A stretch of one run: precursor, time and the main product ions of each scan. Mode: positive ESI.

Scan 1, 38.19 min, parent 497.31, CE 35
mz:
335.38 443.33 479.29 369.32 336.35 461.37 261.37 351.34 333.35 387.39
I(rel):
1.000 0.351 0.257 0.228 0.207 0.197 0.177 0.130 0.105 0.090

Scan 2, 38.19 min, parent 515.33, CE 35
mz:
497.37 353.42 479.39 461.37 419.36 261.36 335.37 443.52 405.29 243.36
I(rel):
1.000 0.350 0.145 0.143 0.107 0.078 0.077 0.074 0.068 0.052

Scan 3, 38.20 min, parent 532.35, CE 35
mz:
497.32 353.28 335.38 261.26 243.35 515.31 514.41
I(rel):
1.000 0.963 0.166 0.155 0.073 0.056 0.025

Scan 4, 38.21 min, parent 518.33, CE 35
mz:
500.36 184.12 501.42 185.28
I(rel):
1.000 0.357 0.250 0.021

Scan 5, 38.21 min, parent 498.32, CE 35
mz:
335.31 443.37 479.28 461.32 351.31 369.42 261.22 336.33 243.32 405.32
I(rel):
1.000 0.366 0.340 0.247 0.229 0.211 0.207 0.180 0.144 0.102

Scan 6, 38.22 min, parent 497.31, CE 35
mz:
335.32 479.27 443.39 461.43 336.46 261.35 369.41 351.35 243.21 333.37
I(rel):
1.000 0.333 0.242 0.194 0.184 0.170 0.166 0.113 0.112 0.091

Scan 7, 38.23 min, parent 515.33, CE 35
mz:
497.37 353.34 461.30 479.30 419.31 405.18 335.35 261.32 443.32 377.32
I(rel):
1.000 0.430 0.151 0.144 0.097 0.087 0.063 0.055 0.049 0.039

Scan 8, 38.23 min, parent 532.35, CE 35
mz:
497.27 353.24 261.34 335.32 515.06 243.31 514.37
I(rel):
1.000 0.934 0.156 0.156 0.077 0.075 0.021

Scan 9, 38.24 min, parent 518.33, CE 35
mz:
500.41 184.14 501.51 499.78
I(rel):
1.000 0.443 0.242 0.085

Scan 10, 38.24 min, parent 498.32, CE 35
mz:
335.29 443.32 479.32 336.28 369.36 461.34 351.30 261.37 303.40 387.14
I(rel):
1.000 0.362 0.324 0.256 0.222 0.200 0.182 0.168 0.127 0.116

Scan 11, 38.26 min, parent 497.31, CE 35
mz:
335.26 479.34 443.38 369.31 461.31 261.24 336.39 351.32 333.27 243.21
I(rel):
1.000 0.362 0.319 0.233 0.232 0.232 0.220 0.172 0.138 0.100

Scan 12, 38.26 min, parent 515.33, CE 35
mz:
497.32 353.35 461.43 479.35 443.42 419.37 405.40 498.17 395.34 243.32
I(rel):
1.000 0.284 0.126 0.086 0.073 0.065 0.055 0.048 0.045 0.045

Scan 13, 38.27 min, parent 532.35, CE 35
mz:
497.33 353.27 335.35 261.32 515.12 243.27
I(rel):
1.000 0.918 0.161 0.137 0.073 0.072

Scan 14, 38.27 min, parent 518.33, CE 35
mz:
500.34 184.11 501.37 185.24
I(rel):
1.000 0.400 0.253 0.020

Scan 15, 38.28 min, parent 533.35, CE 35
mz:
497.24 353.20 498.24 354.28 335.35 261.28 515.09 243.26 514.38 277.24
I(rel):
1.000 0.883 0.206 0.166 0.137 0.118 0.100 0.063 0.052 0.038

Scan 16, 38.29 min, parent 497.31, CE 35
mz:
335.30 479.33 443.44 461.40 261.27 369.30 351.37 336.37 315.36 243.23
I(rel):
1.000 0.294 0.262 0.235 0.202 0.175 0.166 0.157 0.107 0.099

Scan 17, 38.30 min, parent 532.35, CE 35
mz:
497.34 353.28 335.38 261.23 515.16 243.33 461.35
I(rel):
1.000 0.888 0.186 0.147 0.065 0.065 0.020

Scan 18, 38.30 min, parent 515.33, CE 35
mz:
497.41 353.34 461.34 419.42 479.32 405.29 443.26 261.33 243.28 423.22
I(rel):
1.000 0.385 0.162 0.153 0.116 0.099 0.068 0.061 0.051 0.046

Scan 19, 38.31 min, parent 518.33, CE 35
mz:
500.37 184.07 501.47
I(rel):
1.000 0.435 0.251

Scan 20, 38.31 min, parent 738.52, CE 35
mz:
597.51 598.53
I(rel):
1.000 0.324

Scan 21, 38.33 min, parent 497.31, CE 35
mz:
335.33 443.39 479.31 261.24 461.36 336.28 351.24 369.36 315.34 243.26
I(rel):
1.000 0.295 0.267 0.248 0.212 0.181 0.164 0.159 0.098 0.096

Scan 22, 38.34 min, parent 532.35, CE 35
mz:
497.28 353.19 335.33 261.28 243.28 515.22 514.54
I(rel):
1.000 0.901 0.159 0.136 0.066 0.054 0.028

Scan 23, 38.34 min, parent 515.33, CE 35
mz:
497.31 353.38 479.10 335.35 461.24 443.39 405.38 498.33 419.42 262.35
I(rel):
1.000 0.390 0.131 0.128 0.124 0.100 0.087 0.077 0.070 0.056

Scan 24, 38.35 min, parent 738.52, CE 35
mz:
597.53 598.58
I(rel):
1.000 0.352

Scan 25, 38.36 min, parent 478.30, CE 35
mz:
460.22 337.35 461.30 338.40 263.32 417.12 306.44
I(rel):
1.000 0.919 0.167 0.160 0.048 0.037 0.025

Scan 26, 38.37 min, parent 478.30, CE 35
mz:
460.25 337.37 461.34 338.45 263.35 417.21 245.39 306.46
I(rel):
1.000 0.903 0.148 0.139 0.051 0.040 0.022 0.021

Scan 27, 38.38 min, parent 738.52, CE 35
mz:
597.48 598.47
I(rel):
1.000 0.348

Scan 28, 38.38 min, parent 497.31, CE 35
mz:
335.37 443.42 479.32 336.37 261.38 369.37 461.38 351.39 243.28 183.06
I(rel):
1.000 0.323 0.317 0.244 0.196 0.191 0.185 0.176 0.122 0.090

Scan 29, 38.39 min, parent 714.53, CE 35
mz:
573.55 696.38 574.59 534.39 601.58 552.21 600.46
I(rel):
1.000 0.969 0.319 0.140 0.042 0.031 0.031

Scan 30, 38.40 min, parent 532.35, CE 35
mz:
497.26 353.26 261.32 335.33 243.28 514.74 515.50 461.17
I(rel):
1.000 0.957 0.140 0.135 0.070 0.062 0.031 0.021

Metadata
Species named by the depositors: Glycine max
MS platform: LTQ-FT (Thermo Fisher Scientific)
Sample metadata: cultivar: Koitozairai; organism: Glycine max; tissue: green seed
Title: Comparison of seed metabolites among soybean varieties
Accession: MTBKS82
